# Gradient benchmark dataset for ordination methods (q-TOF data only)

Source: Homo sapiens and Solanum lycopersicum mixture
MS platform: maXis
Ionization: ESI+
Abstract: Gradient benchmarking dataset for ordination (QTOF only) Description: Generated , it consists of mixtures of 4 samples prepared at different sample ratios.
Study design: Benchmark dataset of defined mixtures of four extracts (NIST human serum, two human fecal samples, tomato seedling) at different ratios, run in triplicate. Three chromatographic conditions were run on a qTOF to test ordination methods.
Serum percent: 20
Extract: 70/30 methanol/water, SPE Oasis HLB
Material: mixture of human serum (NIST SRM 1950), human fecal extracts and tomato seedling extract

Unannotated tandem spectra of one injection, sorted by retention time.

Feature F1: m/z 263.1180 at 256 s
strong (>30%): 149.011 131.000 167.022
medium (5-30%): 98.974 112.989 116.985 97.027 110.975 177.010 143.002 132.003 105.069 191.022 161.010 231.091 134.990 152.985 203.023 156.091 93.070 106.073 225.037 115.977 190.024 173.004
weak (<5%): 195.016 91.052 98.033 115.056 131.081 170.998 162.982 221.029 95.086

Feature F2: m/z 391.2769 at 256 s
strong (>30%): 309.257 145.100 355.263 199.148
medium (5-30%): 201.163 213.163 215.179 310.260 337.251 149.131 147.115 159.116 227.179 133.099 161.132 185.131 319.241 173.132 356.266 245.153 131.084 107.084 171.116 187.148 146.103 119.084 227.141 209.133 157.100 121.099 135.116 105.069 109.100 259.167 241.194 200.151

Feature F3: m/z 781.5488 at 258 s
strong (>30%): 355.264 309.256 373.274 391.284 374.278
medium (5-30%): 356.266 310.259 337.252 184.075 316.290 413.258 393.247 161.128 389.226 392.288 129.103 259.173 191.174 779.405 327.260 622.032 373.231 391.229 265.096 640.417 216.178 239.159 435.263 779.448
weak (<5%): 511.280 251.104 335.207 123.079 233.148 311.270 393.187

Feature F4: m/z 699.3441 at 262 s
strong (>30%): 537.304 358.163
medium (5-30%): 358.666 538.309 277.138 359.168 365.106 347.095 421.131 156.037 228.057 237.065 696.852 293.054
weak (<5%): 321.045 539.307

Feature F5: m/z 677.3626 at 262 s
strong (>30%): 261.221
medium (5-30%): 335.258 243.210 262.224 353.269 149.132 173.132 135.116 187.148 163.147 121.100 279.231 109.100 159.116 233.225 336.261 161.131 147.116 123.115
weak (<5%): 107.085 177.163 145.100 133.100 244.215 95.083 163.059 354.272 137.132 131.085 201.165 175.148 145.048 622.028 119.085 263.228

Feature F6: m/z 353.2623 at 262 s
strong (>30%): 261.222 95.084 107.084 135.116 121.100 93.069 173.132 159.116 149.133 145.099 131.083
medium (5-30%): 109.100 147.114 119.085 187.147 105.066 175.146 133.097 123.114 161.132 91.053 243.211 262.227 163.147 117.066 110.104 143.085 122.107 136.120 201.165 177.161 164.153 335.254 148.124 137.135 165.129

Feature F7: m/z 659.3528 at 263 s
strong (>30%): 335.258 261.220 336.262
medium (5-30%): 127.038 183.064 145.050 97.026 173.132 121.100 95.084 363.253 479.301 243.211 107.085 201.074 109.099 147.114 161.131 135.115 85.027 149.131 131.084 109.027
weak (<5%): 659.360 262.222 413.177 133.100 163.147 259.208 101.021 103.040 191.139 145.099 115.037 159.116 480.305

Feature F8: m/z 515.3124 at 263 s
strong (>30%): 261.221 135.116 121.100 149.132
medium (5-30%): 262.223 107.085 243.210 145.100 109.099 123.115 159.115 133.101 187.145 161.132 95.085 147.117 119.085 335.257 173.132 163.146 353.268 279.231 91.053 93.068 177.164 131.082 445.230 219.180 233.226 178.166 95.065 175.151 105.069 136.119 201.166 255.208

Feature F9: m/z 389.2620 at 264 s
strong (>30%): 147.116 325.253 145.100 213.163 199.147 307.241
medium (5-30%): 353.245 197.131 185.133 335.237 326.255 133.100 161.131 105.069 159.117 371.255 229.158 211.147 243.140 119.084 201.163 183.116 187.147 171.117 173.129 157.103 215.179 175.148 107.084 231.173 148.117 217.158 354.251 131.085 149.130 257.153

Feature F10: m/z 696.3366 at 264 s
strong (>30%): 537.305 261.221 358.166 358.668
medium (5-30%): 335.256 277.140 243.207 538.304 156.036 353.267 109.099 365.110 187.142 133.101 411.256 321.049 163.147 262.224 145.100 421.134 359.161 159.113 135.117 311.061 347.092 228.054 278.142 293.054 163.078 317.147 527.260 97.029 201.164 161.127
weak (<5%): 163.059 307.185

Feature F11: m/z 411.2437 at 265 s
strong (>30%): 167.094 119.086 145.101 171.115 143.085 123.118 319.286 194.109 159.121 123.080 91.054
medium (5-30%): 168.102 161.131 263.165 318.270 223.093 147.078 175.115 166.088 183.117 169.102 95.084 155.084 107.082 191.106 179.071 350.296 81.072 188.156 181.107 233.078 341.242 157.097 180.101 225.165 135.113

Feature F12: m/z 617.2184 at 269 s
strong (>30%): 300.990 282.980 317.179 335.187 540.005 264.968
medium (5-30%): 336.193 391.214 557.211 477.989 219.009 375.025 558.023 331.961 201.008 599.216 489.183 455.987 98.971 246.960 318.182 303.001 393.975 413.973 475.995 182.996 581.201 254.984 289.940 357.019 179.018 240.969 258.982
weak (<5%): 301.996 283.977 269.935

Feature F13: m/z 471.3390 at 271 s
strong (>30%): 184.072
medium (5-30%): 104.105 185.077 285.243 124.998 86.095
weak (<5%): 468.312 450.296 469.311 205.156 258.111 105.109 186.077 286.248

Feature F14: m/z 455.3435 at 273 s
strong (>30%): 285.239 189.164 201.161
medium (5-30%): 191.181 187.147 149.133 203.177 121.099 161.129 119.084 145.100 205.194 217.195 133.099 107.084 159.115 173.133 191.149 147.119 95.085 105.069 185.131 175.145 109.098 286.248 233.154 453.214 219.166 123.116 163.076 205.161 227.179 219.143 192.186 163.143 155.007

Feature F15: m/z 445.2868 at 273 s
strong (>30%): 427.283 409.274 227.143 173.096 331.226 428.288
medium (5-30%): 301.180 265.158 181.121 391.262 283.170 165.127 245.153 121.064 185.133 183.116 311.201 215.144 197.131 109.063 163.112 313.215 191.142 125.095 241.160 193.122 145.100 183.138 195.117 171.115 203.143 247.148 135.080 410.278 209.133 157.099

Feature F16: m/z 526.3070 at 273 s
strong (>30%): 309.258 355.263 145.099
medium (5-30%): 337.252 310.261 199.147 201.162 149.131 319.245 147.117 373.275 161.131 245.155 356.265 136.038 227.177 213.166 215.180 255.174 159.116 121.100 259.168 338.256 225.162 146.102
weak (<5%): 227.140 154.049 203.180 163.147 185.133 107.084 173.129 311.262 241.193 209.132 229.157

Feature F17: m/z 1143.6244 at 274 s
strong (>30%): 699.355 700.358
medium (5-30%): 701.362 445.299
weak (<5%): 617.220 446.289 548.296 184.075 99.042 168.062 226.107 270.109 185.081 187.140 827.455

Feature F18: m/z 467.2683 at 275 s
strong (>30%): 184.074
medium (5-30%): 104.105 125.000 185.079 161.132
weak (<5%): 251.130 450.295 147.116 285.242 189.133 86.093 305.169 105.070 195.088 151.079 213.161 95.080 286.250 255.209 323.050 116.096 161.099 105.111

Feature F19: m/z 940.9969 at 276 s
strong (>30%): 187.107
medium (5-30%): 129.103 209.093 188.111 298.141 242.189 428.252 316.149 337.203 215.138 300.155
weak (<5%): 173.131 204.089 210.091 243.137 228.137 471.291 187.069 377.163 607.277 499.286 850.406 460.301 479.169 499.225 670.909 130.107 330.162 382.093 86.087 258.143 525.273 296.193 411.254 428.202 481.281

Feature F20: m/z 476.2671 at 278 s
strong (>30%): 306.278
medium (5-30%): 307.286 165.091 205.121 135.116 149.086 425.360
weak (<5%): 473.323 177.166 185.134 173.133 405.161 245.154 163.157 93.070 215.177 335.241 179.184 335.271 189.161 141.168 105.068 191.188 201.162 217.120 267.162 91.053 120.078 432.260 173.092 337.187

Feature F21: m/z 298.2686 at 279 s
strong (>30%): 280.262 262.255
medium (5-30%): 250.250 105.067 93.069 82.065 260.235 263.255 133.100 95.066 281.264 122.097 119.084 149.133 108.080 141.066 251.261 124.116 252.264 107.085 100.072 121.099 125.005
weak (<5%): 245.235 95.084 261.242 96.086 251.242

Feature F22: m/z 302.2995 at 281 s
strong (>30%): 284.293 106.086 285.293 258.280 102.089 185.106 173.022
medium (5-30%): 219.081 199.148 214.046 206.105

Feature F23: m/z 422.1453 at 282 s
strong (>30%): 270.140
medium (5-30%): 284.157 271.142 344.175 256.125 242.109 342.160 343.166
weak (<5%): 345.182 285.157 201.083 300.115 243.115 257.132 282.144 255.117 328.146

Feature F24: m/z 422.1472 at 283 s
strong (>30%): 270.140
medium (5-30%): 284.155 271.143 342.161 256.124 344.176 242.108 257.131
weak (<5%): 282.143 201.082 285.158 328.146 345.178 300.115 343.168 243.113 215.102 283.144 315.140 255.117

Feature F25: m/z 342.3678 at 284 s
strong (>30%): 342.373
medium (5-30%): 202.217 186.224 187.226 294.276 240.238
weak (<5%): 97.065

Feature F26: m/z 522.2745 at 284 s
strong (>30%): 337.273
medium (5-30%): 338.277 141.065 263.238 264.265 339.275 95.085 184.073 109.099 133.102 123.115
weak (<5%): 350.274 147.119 165.089 519.354 163.146 245.051 98.974 173.020 177.166 304.259 93.065 189.161 148.122 134.101 252.271 245.219 161.134 137.132 180.105 81.072

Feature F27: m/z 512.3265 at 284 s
strong (>30%): 184.073
medium (5-30%): 104.105 185.078 124.999 258.115 329.268 191.110 144.084 109.099 147.113 169.050
weak (<5%): 88.040 337.199 189.118 121.059 166.063 177.087 149.056

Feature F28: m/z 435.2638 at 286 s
strong (>30%): 333.240 295.152 357.239 383.325 375.249 161.133 201.164
medium (5-30%): 173.133 309.122 241.195 215.175 95.082 147.119 214.117 318.280 133.100 213.169 206.049 322.161 162.106 203.178 145.103 297.221 175.144 105.064 296.159 334.248 123.114 296.205 156.092

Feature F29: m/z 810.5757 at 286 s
strong (>30%): 810.586
medium (5-30%): 415.284 416.284 255.215 114.087 792.579 667.463 159.116 614.797 434.309 337.170 438.178 184.065 349.156 391.215 337.267
weak (<5%): 161.129 417.293 490.271 433.295 293.044 319.207 375.225

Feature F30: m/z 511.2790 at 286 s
strong (>30%): 184.074 151.071 449.255 432.247 431.244
medium (5-30%): 467.262 468.270 322.314 144.082 187.104 450.257 175.110 357.275 191.104 178.095 309.159 179.069 211.147 375.254 102.056 387.286 415.294 509.189 283.268 165.092 258.107

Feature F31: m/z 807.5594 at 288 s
strong (>30%): 415.282
medium (5-30%): 416.285 433.293 357.279
weak (<5%): 417.291 434.296 358.283

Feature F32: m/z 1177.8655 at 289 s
strong (>30%): 357.278
medium (5-30%): 358.282 375.289 785.593 339.268
weak (<5%): 786.597 376.291 359.286

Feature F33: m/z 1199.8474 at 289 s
strong (>30%): 415.282
medium (5-30%): 416.285 433.292 807.575 808.577
weak (<5%): 417.288 434.294

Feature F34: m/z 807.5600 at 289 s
strong (>30%): 415.282
medium (5-30%): 416.285 433.291 357.278
weak (<5%): 417.287 434.297 413.267

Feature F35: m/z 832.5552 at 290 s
strong (>30%): 299.258 440.278
medium (5-30%): 155.010 422.265 300.260 441.276 379.223 229.046 357.279 216.063 437.195 173.022 423.267 443.273
weak (<5%): 268.263 301.262 358.280 401.341 367.229 98.983 670.422 97.102 198.048

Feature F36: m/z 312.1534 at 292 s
strong (>30%): 169.064 141.069 197.059 227.069
medium (5-30%): 199.075 170.067 131.048
weak (<5%): 103.055 142.070 228.074 161.058 112.074 198.063 312.156 164.104 159.044 200.077 115.051

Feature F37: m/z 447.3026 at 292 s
strong (>30%): 315.232 429.300 411.290 297.222 187.149
medium (5-30%): 133.101 173.131 145.101 279.212 412.296 159.116 185.131 316.230 333.242 225.164 147.114 123.079 161.131 239.177 199.148 171.117 157.101 143.085 191.141 123.117 241.192 163.110 149.095 197.133 211.146 215.143 298.225 183.117 430.303 109.101 115.075

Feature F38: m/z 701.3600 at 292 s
strong (>30%): 701.370
medium (5-30%): 539.317
weak (<5%): 540.320 365.107 347.099 184.075 359.162 541.327 539.257 413.263 377.253 270.276 105.070 315.179 422.136 185.044 128.111 299.243 347.018 227.102 147.064 356.245 483.278 120.083 271.115 311.147 409.265 197.077 622.033

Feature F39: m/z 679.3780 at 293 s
strong (>30%): 263.237 337.274 245.225
medium (5-30%): 264.239 123.115 246.230 338.280 161.132 135.115 95.084 109.100 133.100 163.149 137.131 149.132 355.280 163.059 175.146 121.099 147.115 151.145 622.024 145.051 189.165 165.163 193.157 203.178
weak (<5%): 179.179 265.248 155.143 119.083 97.099 207.177 337.212 177.167 164.150

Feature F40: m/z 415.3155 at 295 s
strong (>30%): 397.313 159.114 107.085 145.100
medium (5-30%): 213.164 173.132 227.177 119.085 147.118 398.316 199.147 133.100 105.068 161.130 171.117 215.182 254.205 95.082 289.214 157.098 255.214 239.178 241.195 413.262 135.115 259.118 131.088 201.164 315.233 185.133 109.096 174.135 267.211 91.056 303.236 163.115
